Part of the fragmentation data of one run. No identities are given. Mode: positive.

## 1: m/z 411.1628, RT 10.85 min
+++ (40-100%): m/z 393.155
++ (10-40%): m/z 365.074 / 374.903 / 392.218 / 394.064
+ (0-10%): m/z 347.080 / 347.952 / 349.094 / 351.164 / 351.891 / 357.088 / 366.162 / 367.104 / 367.964 / 376.291 / 377.981 / 379.255 / 383.076

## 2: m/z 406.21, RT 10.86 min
+++ (40-100%): m/z 376.266 / 388.218 / 406.206
++ (10-40%): m/z 308.181 / 360.119 / 370.201 / 389.191
+ (0-10%): m/z 188.207 / 216.072 / 236.067 / 309.248 / 317.118 / 344.286 / 352.330 / 362.196 / 374.267 / 377.205 / 387.348

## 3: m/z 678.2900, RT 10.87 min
+++ (40-100%): m/z 642.119 / 659.128 / 660.125
++ (10-40%): m/z 634.312 / 661.108 / 668.958
+ (0-10%): m/z 453.373 / 542.201 / 554.143 / 576.368 / 598.168 / 614.201 / 616.021 / 624.274 / 633.302 / 641.360 / 642.882 / 646.293

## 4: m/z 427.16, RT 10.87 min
+++ (40-100%): m/z 409.089
++ (10-40%): m/z 381.127 / 382.139 / 390.991 / 408.198 / 410.203
+ (0-10%): m/z 266.226 / 347.197 / 352.282 / 365.114 / 366.866 / 383.156 / 384.082 / 385.037 / 391.969 / 394.918 / 399.054 / 418.132

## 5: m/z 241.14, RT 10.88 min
+++ (40-100%): m/z 223.040
++ (10-40%): m/z 195.054 / 205.093 / 213.039
+ (0-10%): m/z 132.994 / 139.057 / 162.153 / 163.006 / 167.205 / 181.149 / 183.170 / 185.235 / 196.157 / 199.204 / 209.148 / 211.193 / 222.206 / 223.982

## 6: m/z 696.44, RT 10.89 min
+++ (40-100%): m/z 678.139 / 679.249
+ (0-10%): m/z 441.089 / 591.080 / 633.146 / 634.237 / 635.186 / 651.779 / 652.397 / 653.503 / 660.850 / 664.044 / 664.735 / 686.706 / 687.491

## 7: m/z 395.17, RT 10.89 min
+++ (40-100%): m/z 377.058
++ (10-40%): m/z 349.115 / 351.162 / 359.032 / 378.083
+ (0-10%): m/z 233.174 / 291.073 / 313.239 / 331.148 / 333.259 / 334.998 / 341.195 / 350.175 / 360.117 / 363.130 / 367.049 / 376.169 / 386.375

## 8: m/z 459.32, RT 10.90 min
+++ (40-100%): m/z 441.117 / 442.092
++ (10-40%): m/z 413.010 / 415.148 / 423.026
+ (0-10%): m/z 370.342 / 377.162 / 379.087 / 395.150 / 397.310 / 398.298 / 400.187 / 411.242 / 414.183 / 416.142 / 424.120 / 431.065 / 440.219

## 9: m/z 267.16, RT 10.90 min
+++ (40-100%): m/z 249.064
++ (10-40%): m/z 221.006 / 231.058
+ (0-10%): m/z 189.065 / 193.125 / 203.131 / 205.023 / 207.024 / 207.984 / 209.060 / 211.127 / 222.102 / 223.115 / 224.030 / 225.183 / 235.204 / 239.144 / 250.014

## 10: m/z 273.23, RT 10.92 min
+++ (40-100%): m/z 113.904 / 214.147
++ (10-40%): m/z 182.099 / 255.062
+ (0-10%): m/z 127.977 / 160.127 / 224.174 / 227.027 / 229.066 / 245.128 / 256.079

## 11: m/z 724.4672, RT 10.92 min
+++ (40-100%): m/z 679.138 / 706.144
++ (10-40%): m/z 680.149 / 707.075
+ (0-10%): m/z 265.010 / 397.073 / 441.142 / 573.043 / 591.270 / 596.391 / 635.184 / 636.412 / 662.655 / 678.239 / 688.169 / 689.130 / 707.811 / 714.926

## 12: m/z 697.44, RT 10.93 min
+++ (40-100%): m/z 679.220 / 680.238
+ (0-10%): m/z 397.438 / 442.249 / 635.399 / 636.312 / 653.322 / 661.151 / 687.668

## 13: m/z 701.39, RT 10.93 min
+++ (40-100%): m/z 683.232
++ (10-40%): m/z 684.235
+ (0-10%): m/z 382.108 / 481.473 / 513.447 / 570.162 / 603.080 / 639.532 / 648.216 / 657.138 / 665.051 / 669.247 / 678.974 / 682.633 / 692.594

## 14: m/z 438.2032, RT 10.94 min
+++ (40-100%): m/z 376.236
++ (10-40%): m/z 340.249 / 377.179 / 420.117
+ (0-10%): m/z 242.161 / 260.143 / 341.242 / 358.224 / 392.131 / 394.156 / 401.953 / 402.944 / 419.154 / 421.087

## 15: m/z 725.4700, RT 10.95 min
+++ (40-100%): m/z 680.228 / 707.205
++ (10-40%): m/z 636.184 / 645.471 / 663.135 / 679.266 / 681.086 / 688.970 / 693.165 / 706.576 / 708.184
+ (0-10%): m/z 496.559 / 579.370 / 626.846 / 674.413 / 689.857 / 693.688 / 716.085

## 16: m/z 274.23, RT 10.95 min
+++ (40-100%): m/z 114.007 / 215.108 / 256.042
++ (10-40%): m/z 114.979 / 183.085 / 214.075 / 225.100 / 257.047
+ (0-10%): m/z 160.158 / 182.176 / 200.146 / 226.284 / 228.196 / 229.168 / 230.166 / 232.048 / 238.171 / 245.886

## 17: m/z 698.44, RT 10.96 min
+++ (40-100%): m/z 680.104 / 681.117
++ (10-40%): m/z 654.195 / 662.143 / 663.180
+ (0-10%): m/z 582.464 / 594.200 / 627.204 / 636.264 / 637.322 / 652.353 / 655.220 / 658.558 / 666.250 / 670.057 / 688.624 / 689.168 / 689.751

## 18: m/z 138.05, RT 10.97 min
+++ (40-100%): m/z 95.969 / 109.948
++ (10-40%): m/z 82.029 / 94.953 / 97.040 / 119.873
+ (0-10%): m/z 126.038

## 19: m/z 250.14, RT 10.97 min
+++ (40-100%): m/z 137.995 / 206.076 / 232.093
++ (10-40%): m/z 204.042 / 222.144
+ (0-10%): m/z 121.903 / 161.117 / 164.057 / 176.091 / 178.023 / 180.056 / 187.115 / 190.095 / 205.149 / 208.172 / 214.078 / 218.188 / 233.067

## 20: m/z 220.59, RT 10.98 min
+++ (40-100%): m/z 202.009 / 203.013
++ (10-40%): m/z 174.146 / 175.072 / 177.196 / 177.978 / 179.075 / 192.114
+ (0-10%): m/z 150.999 / 160.197 / 161.022 / 162.103 / 175.989 / 187.939 / 188.985 / 190.042 / 193.244 / 204.050

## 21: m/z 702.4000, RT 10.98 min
+++ (40-100%): m/z 684.266 / 702.395
++ (10-40%): m/z 658.338 / 666.474 / 685.275
+ (0-10%): m/z 297.129 / 574.315 / 605.690 / 612.225 / 622.227 / 628.203 / 640.323 / 655.472 / 659.160 / 667.191 / 670.104 / 670.960 / 693.587

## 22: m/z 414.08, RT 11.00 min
+++ (40-100%): m/z 268.138 / 396.076
++ (10-40%): m/z 286.133 / 354.013
+ (0-10%): m/z 185.958 / 208.058 / 226.147 / 336.090 / 351.141 / 352.403 / 368.099 / 369.226 / 370.136 / 377.055 / 378.026 / 378.921 / 395.160 / 396.980

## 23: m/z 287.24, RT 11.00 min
+++ (40-100%): m/z 142.029
++ (10-40%): m/z 124.967 / 214.149 / 269.013
+ (0-10%): m/z 205.015 / 227.098 / 241.051 / 241.979 / 243.077 / 245.069 / 251.167 / 259.138 / 270.055

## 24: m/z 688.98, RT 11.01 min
+++ (40-100%): m/z 670.254 / 671.146
++ (10-40%): m/z 594.272 / 627.261 / 635.077 / 644.232 / 645.321 / 652.213 / 653.259
+ (0-10%): m/z 464.189 / 560.352 / 573.204 / 624.117 / 626.024 / 657.348 / 669.687 / 672.201 / 679.253

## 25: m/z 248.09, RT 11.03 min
+++ (40-100%): m/z 188.090 / 202.083 / 229.998
++ (10-40%): m/z 174.048 / 189.023 / 203.061 / 204.129 / 220.069
+ (0-10%): m/z 146.044 / 160.148 / 190.183 / 192.036 / 200.994 / 206.044 / 216.031 / 227.736 / 229.083 / 231.088

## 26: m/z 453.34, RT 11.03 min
+++ (40-100%): m/z 435.224
++ (10-40%): m/z 416.988 / 436.064
+ (0-10%): m/z 209.023 / 210.236 / 226.098 / 324.209 / 336.261 / 391.043 / 392.048 / 399.125 / 406.945 / 408.087 / 409.108 / 410.044 / 418.117 / 425.038 / 444.272

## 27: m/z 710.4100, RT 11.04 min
+++ (40-100%): m/z 692.194 / 693.223
++ (10-40%): m/z 666.235 / 674.232 / 675.073
+ (0-10%): m/z 322.992 / 377.252 / 485.143 / 503.567 / 591.164 / 639.189 / 649.227 / 651.131 / 655.993 / 664.346 / 688.384 / 691.687 / 694.161

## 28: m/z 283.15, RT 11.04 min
+++ (40-100%): m/z 265.075
++ (10-40%): m/z 237.156 / 247.232 / 255.159 / 266.096 / 283.150
+ (0-10%): m/z 134.173 / 180.977 / 195.224 / 219.115 / 221.173 / 223.094 / 229.197 / 238.146 / 238.949 / 241.071 / 251.076 / 264.213

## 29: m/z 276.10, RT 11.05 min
+++ (40-100%): m/z 176.055 / 258.067
++ (10-40%): m/z 230.192 / 232.162 / 234.122 / 248.189 / 259.100
+ (0-10%): m/z 145.123 / 189.131 / 198.187 / 216.022 / 217.069 / 218.126 / 231.271 / 240.145 / 244.039 / 245.118 / 257.228

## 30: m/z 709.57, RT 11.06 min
+++ (40-100%): m/z 690.943 / 691.597
++ (10-40%): m/z 647.362 / 648.266 / 663.928 / 664.778 / 665.451 / 673.157 / 674.232 / 692.394 / 699.857
+ (0-10%): m/z 620.030 / 622.234 / 631.137 / 634.035 / 660.803 / 675.734 / 697.626

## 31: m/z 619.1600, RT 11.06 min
+++ (40-100%): m/z 600.236 / 601.168
++ (10-40%): m/z 574.230 / 575.116 / 583.131 / 602.170
+ (0-10%): m/z 504.006 / 509.827 / 520.026 / 555.336 / 557.144 / 558.222 / 559.330 / 565.258 / 573.187 / 582.289 / 588.023 / 609.986

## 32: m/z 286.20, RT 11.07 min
+++ (40-100%): m/z 227.053 / 268.061
++ (10-40%): m/z 226.041 / 240.024 / 241.035 / 258.073 / 269.038
+ (0-10%): m/z 125.085 / 214.227 / 224.180 / 242.258 / 243.227 / 244.207 / 245.122 / 250.026 / 256.286 / 270.166 / 271.153

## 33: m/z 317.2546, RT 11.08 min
+++ (40-100%): m/z 158.008 / 257.152
++ (10-40%): m/z 115.902 / 251.150 / 258.241 / 299.071 / 300.124
+ (0-10%): m/z 115.071 / 128.102 / 129.965 / 141.091 / 155.984 / 160.027 / 225.140 / 271.092 / 273.163 / 275.158 / 283.131

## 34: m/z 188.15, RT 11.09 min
+++ (40-100%): m/z 170.017 / 170.973
++ (10-40%): m/z 125.981 / 142.080 / 146.111 / 159.971
+ (0-10%): m/z 59.948 / 82.910 / 84.039 / 100.037 / 110.912 / 140.108 / 143.137 / 143.904 / 144.966 / 151.909 / 155.955 / 173.044

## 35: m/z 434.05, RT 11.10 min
+++ (40-100%): m/z 415.952
++ (10-40%): m/z 288.109 / 415.176
+ (0-10%): m/z 371.190 / 374.132 / 387.088 / 388.143 / 389.121 / 390.168 / 396.985 / 398.159 / 399.075 / 401.240 / 402.151 / 416.992

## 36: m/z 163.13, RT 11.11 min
+++ (40-100%): m/z 106.953
++ (10-40%): m/z 88.865 / 132.917
+ (0-10%): m/z 100.894 / 120.968 / 134.953 / 145.048

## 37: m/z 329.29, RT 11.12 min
+++ (40-100%): m/z 267.199 / 311.004
++ (10-40%): m/z 197.083 / 283.045 / 285.065 / 293.004 / 311.917
+ (0-10%): m/z 154.106 / 225.068 / 239.229 / 241.211 / 242.279 / 259.246 / 269.006 / 284.044 / 287.026 / 297.782 / 301.139

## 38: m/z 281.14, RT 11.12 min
+++ (40-100%): m/z 263.046
++ (10-40%): m/z 219.180 / 235.012 / 245.046
+ (0-10%): m/z 175.122 / 193.078 / 206.917 / 217.132 / 220.195 / 221.104 / 223.194 / 236.071 / 237.067 / 239.149 / 249.254 / 253.025 / 262.023 / 264.119

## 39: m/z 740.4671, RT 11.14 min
+++ (40-100%): m/z 723.096
++ (10-40%): m/z 722.098
+ (0-10%): m/z 309.108 / 485.292 / 495.223 / 510.353 / 669.281 / 678.190 / 678.877 / 695.129 / 696.312 / 697.099 / 704.141 / 705.266 / 708.402 / 712.860 / 723.761 / 730.936

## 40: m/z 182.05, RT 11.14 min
+++ (40-100%): m/z 149.882 / 163.982
++ (10-40%): m/z 139.998 / 154.064
+ (0-10%): m/z 123.162 / 136.085 / 136.865 / 138.121 / 148.955 / 165.098

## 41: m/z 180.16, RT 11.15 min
+++ (40-100%): m/z 161.980
++ (10-40%): m/z 138.118 / 152.017 / 163.131
+ (0-10%): m/z 110.017 / 120.980 / 121.968 / 134.026 / 136.150

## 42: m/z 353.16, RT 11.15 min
+++ (40-100%): m/z 335.076
++ (10-40%): m/z 307.094 / 317.108 / 334.261 / 336.155
+ (0-10%): m/z 273.231 / 275.138 / 289.084 / 291.282 / 293.109 / 306.240 / 307.999 / 309.205 / 318.231 / 321.065 / 325.058 / 343.885

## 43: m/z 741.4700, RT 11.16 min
+++ (40-100%): m/z 723.215 / 724.216
++ (10-40%): m/z 697.384
+ (0-10%): m/z 309.242 / 660.956 / 679.206 / 680.248 / 688.252 / 698.159 / 705.155 / 706.125 / 709.528 / 711.051 / 714.266 / 719.544 / 722.612 / 732.186 / 733.023

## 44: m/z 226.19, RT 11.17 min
+++ (40-100%): m/z 166.127 / 184.104 / 209.242
++ (10-40%): m/z 167.079 / 208.038
+ (0-10%): m/z 71.926 / 80.973 / 82.925 / 94.888 / 112.923 / 125.051 / 137.078 / 141.120 / 180.142 / 181.938 / 190.126 / 194.089 / 198.012

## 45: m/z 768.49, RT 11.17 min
+++ (40-100%): m/z 723.153 / 750.204
++ (10-40%): m/z 706.350 / 724.393 / 725.132 / 732.105 / 749.531 / 751.239
+ (0-10%): m/z 267.137 / 283.231 / 392.174 / 397.142 / 573.232 / 593.135 / 635.363 / 688.750 / 709.197 / 720.332

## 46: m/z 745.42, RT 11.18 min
+++ (40-100%): m/z 727.132
++ (10-40%): m/z 701.256 / 728.103 / 736.182
+ (0-10%): m/z 613.195 / 617.438 / 644.704 / 666.235 / 671.612 / 681.114 / 683.599 / 691.267 / 701.946 / 708.961 / 709.476 / 723.167 / 723.830 / 728.760

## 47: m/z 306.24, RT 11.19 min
+++ (40-100%): m/z 166.076
++ (10-40%): m/z 288.112
+ (0-10%): m/z 123.969 / 260.183 / 261.059 / 262.200 / 289.079

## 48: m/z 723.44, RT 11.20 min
+++ (40-100%): m/z 705.219
++ (10-40%): m/z 679.426 / 687.125 / 688.063 / 706.118
+ (0-10%): m/z 311.331 / 497.055 / 591.299 / 630.304 / 643.240 / 657.037 / 661.219 / 662.166 / 673.863 / 678.458 / 696.170 / 704.717 / 714.539

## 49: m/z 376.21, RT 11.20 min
+++ (40-100%): m/z 358.100
++ (10-40%): m/z 206.120 / 234.137 / 332.164 / 359.078
+ (0-10%): m/z 204.210 / 302.054 / 312.094 / 314.217 / 316.239 / 317.133 / 330.051 / 331.107 / 333.174 / 340.203 / 341.176 / 344.159 / 357.210

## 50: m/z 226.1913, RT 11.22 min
+++ (40-100%): m/z 185.140 / 208.999
++ (10-40%): m/z 113.075 / 167.099 / 168.214 / 181.130 / 184.054 / 191.080 / 199.023 / 210.113 / 226.190
+ (0-10%): m/z 82.919 / 85.949 / 163.132 / 165.006 / 183.173 / 195.035 / 208.251

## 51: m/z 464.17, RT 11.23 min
+++ (40-100%): m/z 445.170 / 446.146
++ (10-40%): m/z 289.265 / 416.983 / 417.954 / 419.141 / 420.132 / 427.117 / 428.151 / 429.087 / 447.103
+ (0-10%): m/z 374.067 / 400.095 / 401.076 / 402.219 / 403.212 / 416.458 / 455.134

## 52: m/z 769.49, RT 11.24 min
+++ (40-100%): m/z 751.192
++ (10-40%): m/z 707.184 / 725.026 / 733.318 / 752.192 / 760.287
+ (0-10%): m/z 517.518 / 527.451 / 609.624 / 662.303 / 688.948 / 690.310 / 705.219 / 715.089 / 724.304 / 734.052 / 746.887 / 748.065

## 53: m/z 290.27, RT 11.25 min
+++ (40-100%): m/z 272.091
++ (10-40%): m/z 97.019 / 244.193 / 245.122 / 246.133 / 272.981
+ (0-10%): m/z 94.980 / 189.164 / 202.109 / 206.198 / 216.118 / 220.216 / 230.133 / 234.214 / 247.079 / 254.215 / 255.141 / 261.966

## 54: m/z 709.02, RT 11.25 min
+++ (40-100%): m/z 690.222 / 691.199
++ (10-40%): m/z 664.222 / 665.228 / 672.265 / 673.192 / 691.967
+ (0-10%): m/z 368.234 / 591.241 / 623.261 / 628.483 / 629.624 / 647.461 / 654.386 / 663.118 / 677.352 / 685.578 / 699.506

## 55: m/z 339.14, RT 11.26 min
+++ (40-100%): m/z 321.065
++ (10-40%): m/z 293.126 / 303.189 / 322.061
+ (0-10%): m/z 223.008 / 257.117 / 259.133 / 263.070 / 265.832 / 275.031 / 275.967 / 279.087 / 294.208 / 295.120 / 296.127 / 307.093 / 311.155 / 320.202

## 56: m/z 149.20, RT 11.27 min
+++ (40-100%): m/z 121.060 / 130.932
++ (10-40%): m/z 93.047 / 107.063 / 108.044 / 133.107
+ (0-10%): m/z 79.961 / 101.945 / 103.967 / 133.960

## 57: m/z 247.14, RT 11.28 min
+++ (40-100%): m/z 202.070 / 229.015 / 230.080
++ (10-40%): m/z 201.020 / 203.038 / 204.994 / 212.100 / 219.060
+ (0-10%): m/z 125.108 / 175.935 / 187.132 / 189.025 / 190.997 / 204.094 / 211.122 / 214.923 / 215.934 / 232.150

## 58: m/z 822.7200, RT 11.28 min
+++ (40-100%): m/z 804.198
++ (10-40%): m/z 742.325 / 778.439 / 805.072
+ (0-10%): m/z 320.832 / 340.060 / 452.195 / 481.002 / 530.802 / 696.623 / 732.661 / 734.486 / 755.671 / 761.525 / 786.070 / 787.309 / 790.253 / 814.307

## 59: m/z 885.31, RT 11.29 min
+++ (40-100%): m/z 841.180 / 867.248
++ (10-40%): m/z 361.376 / 453.898 / 639.476 / 754.650 / 821.293 / 823.210 / 830.418 / 831.074 / 840.214 / 848.255 / 848.805 / 849.587 / 866.173 / 866.676 / 868.060 / 876.315

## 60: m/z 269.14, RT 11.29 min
+++ (40-100%): m/z 251.090
++ (10-40%): m/z 223.121 / 225.147 / 233.052 / 252.072
+ (0-10%): m/z 141.074 / 142.072 / 151.038 / 180.143 / 181.923 / 209.205 / 210.140 / 215.188 / 224.221 / 227.120 / 237.069 / 241.076 / 254.102

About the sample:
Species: Ircinia campana
Acquired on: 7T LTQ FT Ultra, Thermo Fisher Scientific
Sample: material: seawater dissolved organic matter extract; method: reverse phase LC, positive ESI, FT-ICR; setting: near-shore hard bottom reef; treatment: inhalant reef water
Dataset: MetaboLights MTBLS281 - GNPS Sponge exhalent seawater contains a unique chemical profile of dissolved organic matter
Tags: Coral reef sea water
